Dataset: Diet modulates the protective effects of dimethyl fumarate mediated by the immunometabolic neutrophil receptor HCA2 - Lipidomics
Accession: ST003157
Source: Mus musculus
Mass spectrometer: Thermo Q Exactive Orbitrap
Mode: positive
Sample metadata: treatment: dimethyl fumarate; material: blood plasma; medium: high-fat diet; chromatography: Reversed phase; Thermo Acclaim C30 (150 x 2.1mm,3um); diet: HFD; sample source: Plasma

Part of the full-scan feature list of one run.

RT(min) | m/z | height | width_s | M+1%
1.19 | 936.557 | 3.7e6 | 7 | -
1.21 | 696.895 | 1.0e7 | 14 | 71
1.21 | 795.968 | 1.0e7 | 6 | -
1.21 | 729.929 | 9.7e6 | 9 | -
1.21 | 774.457 | 8.9e6 | 10 | -
1.21 | 751.941 | 8.8e6 | 6 | -
1.21 | 573.334 | 6.5e6 | 14 | -
1.21 | 892.534 | 6.5e6 | 16 | 120
1.21 | 828.973 | 6.3e6 | 14 | 132
1.21 | 1238.724 | 6.2e6 | 18 | -
1.21 | 525.284 | 6.1e6 | 12 | -
1.21 | 915.048 | 5.5e6 | 16 | -
1.21 | 617.695 | 5.3e6 | 12 | -
1.21 | 1106.645 | 4.7e6 | 22 | -
1.21 | 824.477 | 3.9e6 | 6 | -
1.21 | 514.634 | 3.7e6 | 7 | -
1.21 | 873.500 | 3.5e6 | 17 | -
1.24 | 806.959 | 1.0e7 | 7 | 86
1.24 | 704.881 | 9.7e6 | 7 | -
1.24 | 674.882 | 9.5e6 | 12 | 92
1.24 | 682.868 | 9.5e6 | 8 | 52
1.24 | 837.461 | 9.3e6 | 7 | 68
1.24 | 481.258 | 7.9e6 | 9 | -
1.24 | 652.869 | 7.5e6 | 12 | -
1.24 | 558.660 | 7.3e6 | 9 | 85
1.24 | 543.984 | 6.8e6 | 14 | -
1.24 | 437.232 | 5.4e6 | 12 | -
1.24 | 858.973 | 5.2e6 | 14 | 57
1.24 | 630.856 | 4.3e6 | 16 | -
1.24 | 569.310 | 4.2e6 | 12 | -
1.24 | 529.643 | 4.1e6 | 12 | -
1.24 | 873.461 | 4.0e6 | 13 | -
1.24 | 1639.911 | 3.0e6 | 14 | -
1.27 | 935.474 | 1.1e7 | 8 | 71
1.27 | 1155.623 | 1.0e7 | 11 | 46
1.27 | 1391.728 | 9.7e6 | 8 | 65
1.27 | 1215.626 | 9.5e6 | 8 | 61
1.27 | 589.308 | 9.3e6 | 11 | -
1.27 | 993.527 | 8.8e6 | 13 | 106
1.27 | 979.501 | 8.6e6 | 13 | -
1.27 | 814.947 | 8.3e6 | 14 | 71
1.27 | 1567.833 | 8.3e6 | 9 | -
1.27 | 619.307 | 7.7e6 | 8 | 87
1.27 | 693.835 | 7.5e6 | 11 | -
1.27 | 850.985 | 7.2e6 | 14 | 93
1.27 | 1523.804 | 6.8e6 | 8 | 74
1.27 | 1171.600 | 6.2e6 | 11 | -
1.27 | 1507.833 | 6.0e6 | 12 | 73
1.27 | 1016.043 | 5.9e6 | 11 | -
1.27 | 593.334 | 5.2e6 | 12 | -
1.27 | 880.984 | 5.1e6 | 11 | -
1.27 | 985.541 | 4.6e6 | 9 | -
1.27 | 541.258 | 4.5e6 | 14 | -
1.27 | 649.307 | 4.1e6 | 8 | -
1.27 | 534.633 | 4.1e6 | 17 | -
1.27 | 1551.858 | 4.1e6 | 14 | -
1.27 | 638.844 | 3.9e6 | 13 | -
1.27 | 801.382 | 3.3e6 | 13 | -
1.27 | 393.206 | 2.5e6 | 13 | -
1.30 | 1303.677 | 1.1e7 | 11 | 51
1.30 | 1259.652 | 1.0e7 | 8 | -
1.30 | 963.528 | 1.0e7 | 13 | 59
1.30 | 1331.728 | 9.9e6 | 13 | 68
1.30 | 748.907 | 9.9e6 | 14 | 84
1.30 | 1435.752 | 9.7e6 | 13 | 76
1.30 | 1463.808 | 9.5e6 | 11 | 64
1.30 | 1479.781 | 8.5e6 | 8 | 65
1.30 | 1419.780 | 8.3e6 | 11 | 76
1.30 | 785.409 | 6.6e6 | 7 | -
1.30 | 1111.599 | 6.2e6 | 12 | -
1.30 | 611.822 | 6.1e6 | 12 | -
1.30 | 1067.573 | 5.1e6 | 8 | -
1.30 | 563.984 | 4.1e6 | 19 | -
1.30 | 1127.574 | 3.9e6 | 11 | -
1.30 | 1595.887 | 3.5e6 | 14 | -
1.30 | 743.930 | 3.0e6 | 15 | -
1.30 | 567.294 | 2.8e6 | 12 | -
1.34 | 836.959 | 8.3e6 | 14 | -
1.34 | 705.884 | 2.5e6 | 17 | -
1.38 | 914.547 | 4.7e6 | 22 | -
1.43 | 513.160 | 3.3e6 | 13 | -
1.43 | 562.340 | 2.7e6 | 11 | -
1.43 | 584.353 | 2.7e6 | 9 | -
1.43 | 395.266 | 2.3e6 | 9 | -
1.43 | 515.156 | 2.2e6 | 11 | -
1.43 | 421.157 | 2.1e6 | 9 | -
1.43 | 441.243 | 1.7e6 | 9 | -
1.43 | 531.170 | 1.6e6 | 9 | -
1.48 | 331.042 | 3.7e6 | 15 | -
1.48 | 315.077 | 3.0e6 | 15 | -
1.48 | 293.096 | 2.4e6 | 13 | -
1.48 | 607.158 | 1.9e6 | 10 | -
1.48 | 889.346 | 1.4e6 | 8 | -
1.48 | 356.217 | 1.2e6 | 8 | -
1.48 | 302.017 | 1.1e6 | 22 | -
1.48 | 403.146 | 1.1e6 | 8 | -
1.48 | 397.138 | 8.6e5 | 10 | -
1.53 | 427.264 | 6.8e6 | 14 | 23
1.53 | 471.185 | 3.7e6 | 10 | -
1.53 | 443.237 | 2.5e6 | 14 | -
1.53 | 779.333 | 2.0e6 | 9 | 55
1.53 | 623.132 | 1.2e6 | 9 | -
1.53 | 602.203 | 8.5e5 | 7 | -
1.53 | 531.126 | 6.8e5 | 11 | -
1.53 | 387.271 | 6.7e5 | 9 | -
1.53 | 821.023 | 5.2e5 | 11 | 70
1.53 | 798.508 | 5.2e5 | 11 | 71
1.56 | 504.168 | 7.9e6 | 9 | 35
1.56 | 490.194 | 5.3e6 | 11 | 22
1.56 | 495.149 | 2.6e6 | 9 | 23
1.56 | 511.123 | 1.5e6 | 9 | -
1.56 | 321.240 | 1.3e6 | 8 | -
1.56 | 467.269 | 1.2e6 | 9 | 33
1.56 | 513.120 | 1.2e6 | 9 | -
1.56 | 250.176 | 9.8e5 | 7 | -
1.56 | 346.007 | 9.7e5 | 24 | -
1.56 | 842.534 | 8.4e5 | 11 | 59
1.56 | 295.225 | 7.9e5 | 12 | -
1.56 | 279.092 | 7.8e5 | 8 | -
1.56 | 715.136 | 5.7e5 | 11 | -
1.56 | 692.209 | 5.3e5 | 8 | -
1.56 | 494.187 | 5.3e5 | 8 | -
1.56 | 361.233 | 5.0e5 | 7 | -
1.56 | 699.161 | 4.4e5 | 11 | -
1.56 | 887.061 | 4.2e5 | 8 | -
1.56 | 817.306 | 4.1e5 | 9 | -
1.56 | 526.170 | 3.9e5 | 8 | -
1.56 | 908.572 | 3.9e5 | 13 | -
1.56 | 866.379 | 3.8e5 | 8 | -
1.56 | 349.015 | 3.7e5 | 19 | -
1.56 | 277.214 | 3.5e5 | 14 | -
1.56 | 776.494 | 3.2e5 | 13 | 92
1.56 | 701.159 | 3.0e5 | 11 | -
1.56 | 1155.519 | 2.8e5 | 8 | -
1.56 | 310.233 | 2.7e5 | 8 | -
1.56 | 535.119 | 2.5e5 | 11 | -
1.56 | 735.138 | 2.4e5 | 8 | -
1.56 | 478.194 | 2.3e5 | 11 | -
1.56 | 868.377 | 2.2e5 | 11 | -
1.60 | 353.227 | 2.3e6 | 14 | 17
1.60 | 501.286 | 2.3e6 | 11 | 24
1.60 | 512.331 | 2.3e6 | 13 | 26
1.60 | 302.148 | 1.8e6 | 11 | 14
1.60 | 389.155 | 1.4e6 | 13 | 20
1.60 | 369.201 | 9.8e5 | 17 | -
1.60 | 694.205 | 7.1e5 | 8 | 36
1.60 | 405.128 | 7.0e5 | 11 | -
1.60 | 335.146 | 6.7e5 | 11 | -
1.60 | 350.147 | 5.8e5 | 8 | -
1.60 | 358.232 | 4.6e5 | 12 | -
1.60 | 713.137 | 3.8e5 | 11 | -
1.60 | 518.320 | 3.8e5 | 10 | -
1.60 | 930.585 | 3.5e5 | 8 | 60
1.60 | 456.329 | 3.5e5 | 8 | -
1.60 | 464.280 | 3.4e5 | 8 | -
1.60 | 324.129 | 3.0e5 | 11 | -
1.60 | 865.550 | 2.9e5 | 11 | -
1.60 | 717.131 | 2.9e5 | 12 | -
1.60 | 907.311 | 2.9e5 | 10 | -
1.60 | 626.401 | 2.5e5 | 12 | -
1.60 | 656.422 | 2.0e5 | 12 | -
1.60 | 763.972 | 1.9e5 | 10 | -
1.60 | 787.456 | 1.9e5 | 8 | -
1.64 | 603.125 | 1.5e6 | 10 | 20
1.64 | 289.105 | 1.3e6 | 11 | -
1.64 | 587.151 | 1.1e6 | 12 | 27
1.64 | 871.335 | 8.3e5 | 15 | 58
1.64 | 607.119 | 7.8e5 | 10 | -
1.64 | 536.331 | 4.7e5 | 21 | -
1.64 | 591.145 | 4.4e5 | 10 | -
1.64 | 705.296 | 4.2e5 | 9 | -
1.64 | 771.481 | 4.1e5 | 12 | -
1.64 | 439.275 | 3.9e5 | 10 | -
1.64 | 887.307 | 3.8e5 | 8 | -
1.64 | 641.099 | 3.7e5 | 10 | -
1.64 | 264.194 | 3.7e5 | 8 | -
1.64 | 786.208 | 2.9e5 | 10 | -
1.64 | 669.320 | 2.7e5 | 12 | -
1.64 | 720.008 | 2.5e5 | 25 | -
1.64 | 500.176 | 2.4e5 | 11 | -
1.64 | 410.287 | 2.2e5 | 8 | -
1.64 | 779.295 | 2.1e5 | 12 | -
1.64 | 349.196 | 2.0e5 | 10 | -
1.64 | 439.148 | 1.9e5 | 9 | -
1.66 | 582.196 | 4.7e6 | 12 | 22
1.66 | 586.190 | 1.5e6 | 12 | 34
1.66 | 620.169 | 6.4e5 | 12 | 34
1.66 | 471.264 | 5.6e5 | 10 | 34
1.66 | 301.096 | 3.8e5 | 10 | -
1.66 | 625.126 | 3.6e5 | 14 | -
1.66 | 769.444 | 2.7e5 | 14 | 59
1.66 | 583.250 | 1.9e5 | 12 | -
1.70 | 316.163 | 1.2e6 | 10 | 25
1.70 | 761.323 | 1.2e6 | 13 | 41
1.70 | 368.277 | 5.8e5 | 10 | -
1.70 | 739.341 | 5.7e5 | 12 | 44
1.70 | 435.211 | 5.0e5 | 10 | -
1.70 | 618.173 | 4.9e5 | 14 | -
1.70 | 797.300 | 4.3e5 | 16 | 43
1.70 | 755.314 | 3.9e5 | 12 | -
1.70 | 303.120 | 3.7e5 | 10 | -
1.70 | 611.313 | 3.6e5 | 13 | -
1.70 | 453.164 | 3.2e5 | 12 | -
1.70 | 419.237 | 3.0e5 | 10 | -
1.70 | 904.559 | 2.6e5 | 10 | -
1.70 | 965.334 | 2.5e5 | 11 | -
1.70 | 960.380 | 2.4e5 | 12 | -
1.70 | 934.578 | 2.3e5 | 8 | -
1.70 | 349.138 | 2.2e5 | 10 | -
1.70 | 582.312 | 2.2e5 | 11 | -
1.70 | 333.165 | 2.2e5 | 8 | -
1.70 | 958.382 | 2.2e5 | 10 | -
1.70 | 784.210 | 2.1e5 | 8 | -
1.70 | 458.344 | 2.1e5 | 8 | -
1.70 | 697.442 | 2.0e5 | 17 | -
1.70 | 351.250 | 2.0e5 | 11 | -
1.73 | 425.227 | 1.2e6 | 12 | 20
1.73 | 734.385 | 8.2e5 | 12 | 50
1.73 | 560.331 | 6.9e5 | 23 | 26
1.73 | 756.367 | 5.0e5 | 13 | 38
1.73 | 542.319 | 4.5e5 | 12 | 37
1.73 | 344.277 | 3.5e5 | 10 | -
1.73 | 777.296 | 3.4e5 | 12 | -
1.73 | 788.205 | 2.6e5 | 8 | -
1.73 | 343.293 | 2.3e5 | 7 | -
1.73 | 1137.508 | 2.3e5 | 18 | -
1.73 | 538.347 | 2.2e5 | 16 | -
1.73 | 648.287 | 2.1e5 | 10 | -
1.73 | 365.275 | 1.9e5 | 8 | -
1.77 | 379.128 | 2.2e6 | 11 | 24
1.77 | 358.198 | 1.5e6 | 11 | 20
1.77 | 409.253 | 1.1e6 | 12 | 24
1.77 | 366.124 | 2.1e5 | 8 | -
1.80 | 676.195 | 2.7e6 | 12 | 26
1.80 | 674.198 | 1.9e6 | 12 | 30
1.80 | 753.472 | 5.7e5 | 25 | 55
1.80 | 712.171 | 3.9e5 | 12 | -
1.80 | 636.162 | 3.1e5 | 12 | 41
1.80 | 680.190 | 2.7e5 | 12 | 29
1.80 | 710.174 | 2.5e5 | 10 | -
1.80 | 681.150 | 2.4e5 | 12 | 39
1.80 | 411.269 | 2.4e5 | 16 | -
1.80 | 699.122 | 2.3e5 | 10 | -
1.80 | 714.168 | 2.1e5 | 10 | -
1.82 | 697.124 | 4.2e5 | 14 | -
1.82 | 695.127 | 3.2e5 | 12 | 48
1.82 | 367.243 | 2.9e5 | 12 | -
1.84 | 540.362 | 5.7e5 | 14 | 29
1.84 | 394.292 | 3.6e5 | 11 | -
1.84 | 853.325 | 3.4e5 | 15 | 48
1.87 | 848.369 | 4.0e5 | 14 | 46
1.87 | 337.232 | 2.4e5 | 11 | -
1.90 | 370.292 | 9.7e5 | 10 | 22
1.93 | 490.290 | 6.1e5 | 11 | 24
1.93 | 534.316 | 5.7e5 | 11 | 28
1.93 | 471.265 | 2.7e5 | 11 | 32
1.93 | 878.563 | 2.4e5 | 25 | 82
1.93 | 857.052 | 2.2e5 | 24 | -
1.93 | 901.077 | 2.0e5 | 19 | -
1.96 | 335.217 | 2.1e6 | 10 | 21
1.96 | 351.191 | 1.3e6 | 9 | 21
1.96 | 768.198 | 1.0e6 | 12 | 33
1.96 | 766.201 | 5.8e5 | 14 | 29
1.96 | 277.214 | 3.6e5 | 12 | -
1.96 | 679.435 | 3.5e5 | 38 | -
1.96 | 381.259 | 3.2e5 | 12 | 19
1.96 | 413.285 | 3.1e5 | 10 | 22
1.96 | 415.202 | 2.4e5 | 9 | -
1.96 | 660.349 | 2.3e5 | 12 | 38
1.96 | 665.304 | 2.1e5 | 12 | 42
1.98 | 439.275 | 3.2e6 | 8 | 30
1.98 | 396.308 | 5.7e5 | 12 | 27
1.98 | 772.192 | 2.3e5 | 14 | 34
2.09 | 478.319 | 1.5e6 | 12 | 34
2.09 | 440.335 | 2.1e5 | 9 | -
2.09 | 321.240 | 2.1e5 | 9 | -
2.11 | 305.246 | 6.4e5 | 9 | 18
2.11 | 536.332 | 5.8e5 | 11 | 29
2.11 | 514.289 | 4.4e5 | 19 | -
2.11 | 716.376 | 3.6e5 | 12 | 52
2.11 | 737.305 | 2.6e5 | 9 | 54
2.11 | 860.202 | 2.5e5 | 16 | -
2.11 | 721.331 | 2.5e5 | 12 | 50
2.11 | 862.199 | 2.3e5 | 14 | -
2.16 | 566.321 | 2.0e6 | 11 | 35
2.16 | 459.353 | 4.0e5 | 11 | 32
2.16 | 389.971 | 3.4e5 | 42 | -
2.16 | 588.303 | 3.1e5 | 11 | 37
2.16 | 437.371 | 2.2e5 | 14 | -
2.20 | 394.329 | 1.9e6 | 15 | 26
2.20 | 372.309 | 1.6e6 | 10 | 20
2.20 | 422.324 | 3.9e5 | 10 | -
2.20 | 564.303 | 2.8e5 | 10 | -
2.20 | 969.098 | 2.2e5 | 8 | -
2.22 | 796.538 | 3.6e5 | 12 | -
2.25 | 826.013 | 2.2e5 | 9 | -
2.28 | 492.306 | 2.8e6 | 22 | 29
2.28 | 556.277 | 2.6e6 | 11 | 29
2.28 | 708.486 | 5.5e5 | 8 | 36
2.28 | 752.511 | 4.9e5 | 10 | 40
2.28 | 870.292 | 4.1e5 | 10 | 70
2.28 | 664.460 | 4.1e5 | 8 | -
2.28 | 885.302 | 3.7e5 | 11 | -
2.28 | 383.202 | 3.7e5 | 7 | -
2.28 | 991.109 | 3.4e5 | 9 | -
2.28 | 620.434 | 3.3e5 | 10 | -
2.28 | 1028.632 | 2.8e5 | 9 | -
2.28 | 880.541 | 2.3e5 | 16 | -
2.28 | 943.927 | 2.2e5 | 8 | -
2.28 | 826.263 | 2.1e5 | 11 | -
2.31 | 540.304 | 9.0e6 | 11 | 30
2.31 | 490.288 | 4.3e6 | 10 | 23
2.31 | 471.265 | 3.7e6 | 10 | 30
2.31 | 481.230 | 3.1e6 | 10 | 24
2.31 | 621.301 | 2.3e6 | 12 | 34
2.31 | 739.493 | 2.0e6 | 13 | 42
2.31 | 398.324 | 1.8e6 | 12 | 24
2.31 | 500.311 | 1.8e6 | 10 | 28
2.31 | 506.262 | 1.2e6 | 10 | -
2.31 | 643.283 | 1.1e6 | 10 | 31
2.31 | 450.295 | 1.0e6 | 12 | 25
2.31 | 431.215 | 9.6e5 | 10 | -
2.31 | 1057.617 | 8.8e5 | 10 | -
2.31 | 825.852 | 5.0e5 | 10 | -
2.31 | 1007.603 | 4.9e5 | 8 | -
2.31 | 506.322 | 4.9e5 | 10 | -
2.31 | 755.469 | 4.8e5 | 19 | -
2.31 | 875.545 | 4.4e5 | 7 | -
2.31 | 530.322 | 3.6e5 | 10 | -
2.31 | 980.104 | 3.5e5 | 7 | -
2.31 | 919.573 | 3.3e5 | 12 | -
2.31 | 968.847 | 3.0e5 | 10 | -
2.31 | 904.897 | 2.9e5 | 15 | -
2.31 | 979.851 | 2.6e5 | 8 | -
2.31 | 934.581 | 2.4e5 | 16 | -
2.33 | 603.290 | 2.7e6 | 12 | 32
2.33 | 665.265 | 5.8e5 | 10 | -
2.33 | 903.815 | 4.0e5 | 10 | -
2.33 | 890.222 | 3.4e5 | 10 | -
2.33 | 860.872 | 3.4e5 | 13 | -
2.33 | 935.826 | 2.9e5 | 8 | -
2.33 | 827.500 | 2.4e5 | 13 | -
2.38 | 925.576 | 1.0e6 | 10 | -
2.38 | 959.101 | 5.4e5 | 12 | -
2.38 | 810.841 | 4.7e5 | 10 | 186
2.42 | 582.293 | 4.9e6 | 16 | 35
2.42 | 516.304 | 4.3e6 | 13 | -
2.42 | 606.292 | 4.1e6 | 11 | 36
2.42 | 1157.649 | 3.9e6 | 9 | -
2.42 | 1083.633 | 3.6e6 | 9 | 69
2.42 | 531.246 | 3.5e6 | 11 | -
2.42 | 1011.635 | 1.6e6 | 9 | -
2.42 | 457.230 | 1.5e6 | 9 | -
2.42 | 532.278 | 1.2e6 | 13 | -
2.42 | 811.007 | 8.3e5 | 6 | -
2.42 | 1107.633 | 7.9e5 | 13 | -
2.42 | 778.491 | 7.6e5 | 8 | -
2.42 | 929.252 | 5.7e5 | 6 | -
2.42 | 256.298 | 5.1e5 | 13 | -
2.42 | 880.794 | 4.5e5 | 15 | 104
2.44 | 1133.649 | 1.0e7 | 9 | 66
2.44 | 1059.633 | 5.4e6 | 9 | 48
2.44 | 1035.634 | 4.9e6 | 9 | -
2.44 | 550.326 | 4.8e6 | 12 | 26
2.44 | 476.311 | 3.1e6 | 9 | -
2.44 | 987.635 | 1.7e6 | 7 | -
2.44 | 800.002 | 8.6e5 | 7 | -
2.48 | 512.332 | 8.8e6 | 11 | 24
2.48 | 424.340 | 5.1e6 | 11 | -
2.53 | 1628.979 | 6.8e6 | 12 | 112
2.53 | 507.246 | 4.8e6 | 19 | 29
2.53 | 1652.978 | 4.5e6 | 9 | -
2.53 | 1125.621 | 4.4e6 | 11 | -
2.53 | 526.291 | 3.6e6 | 11 | -
2.53 | 1101.622 | 3.3e6 | 23 | 101
2.53 | 883.883 | 2.3e6 | 26 | 95
2.53 | 926.078 | 1.5e6 | 24 | -
2.53 | 840.192 | 1.1e6 | 33 | -
2.53 | 810.505 | 1.1e6 | 36 | -
2.60 | 544.294 | 8.0e6 | 12 | -
2.60 | 544.381 | 7.9e6 | 16 | -
2.60 | 544.372 | 4.5e6 | 12 | -
2.60 | 1345.815 | 3.3e6 | 16 | -
2.60 | 1025.653 | 2.9e6 | 16 | -
2.60 | 928.244 | 2.4e6 | 21 | -
2.60 | 898.559 | 2.0e6 | 21 | 86
2.60 | 881.801 | 1.8e6 | 28 | -
2.60 | 948.091 | 1.2e6 | 31 | 184
2.64 | 502.290 | 8.9e6 | 16 | 34
2.64 | 1604.980 | 7.5e6 | 16 | 129
2.64 | 1558.997 | 6.4e6 | 9 | 135
2.64 | 1021.620 | 3.7e6 | 12 | -
2.64 | 1333.314 | 3.4e6 | 19 | 139
2.64 | 1073.647 | 2.9e6 | 23 | 62
2.64 | 913.568 | 2.5e6 | 25 | -
2.64 | 337.272 | 2.1e6 | 26 | -
2.64 | 903.058 | 1.9e6 | 24 | -
2.64 | 882.053 | 1.2e6 | 31 | -
2.71 | 1001.652 | 7.8e6 | 12 | -
2.71 | 1077.622 | 6.3e6 | 15 | 92
